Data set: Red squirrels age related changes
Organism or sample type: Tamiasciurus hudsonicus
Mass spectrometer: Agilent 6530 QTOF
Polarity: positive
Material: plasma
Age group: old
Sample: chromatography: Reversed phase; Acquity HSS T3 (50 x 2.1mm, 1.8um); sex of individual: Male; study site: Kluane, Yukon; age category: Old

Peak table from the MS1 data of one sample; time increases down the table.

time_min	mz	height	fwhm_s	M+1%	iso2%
23.00	371.223	2.8e3	2	-	-
23.01	861.588	4.5e3	3	-	-
23.01	143.031	3.6e3	17	-	-
23.01	389.201	3.5e3	5	-	-
23.01	166.101	1.2e4	3	-	-
23.01	714.472	1.0e4	5	46	-
23.01	261.222	7.0e3	3	-	-
23.01	519.362	5.1e3	3	-	-
23.01	818.569	4.5e3	3	-	-
23.01	520.351	2.9e3	6	-	-
23.02	547.380	3.8e3	3	-	-
23.02	739.475	3.6e3	7	-	-
23.02	565.397	3.0e3	6	54	-
23.03	716.480	7.6e3	5	45	-
23.03	511.362	3.7e3	2	-	-
23.03	874.782	3.2e3	3	-	-
23.03	752.489	2.9e3	6	-	-
23.04	578.419	1.7e4	3	38	15
23.04	600.403	8.3e3	4	-	-
23.04	884.584	6.8e3	4	-	-
23.04	862.582	5.7e3	4	-	-
23.04	407.312	4.4e3	3	-	-
23.04	906.575	4.0e3	5	-	-
23.04	800.541	2.9e3	6	56	-
23.04	500.314	2.7e3	2	-	-
23.04	716.961	2.6e3	2	-	-
23.05	672.436	8.3e3	3	67	-
23.05	694.453	5.2e3	4	74	-
23.05	489.357	4.8e3	3	49	-
23.05	647.943	4.5e3	3	71	-
23.05	691.510	3.5e3	5	-	-
23.05	669.954	3.5e3	4	-	-
23.05	933.777	3.3e3	17	-	-
23.05	144.971	2.9e3	5	-	-
23.05	395.233	2.8e3	6	-	-
23.05	787.549	2.7e3	9	-	-
23.06	606.397	1.7e4	3	65	-
23.06	409.239	1.4e4	3	31	44
23.06	628.410	1.3e4	3	65	-
23.06	414.756	1.0e4	5	54	-
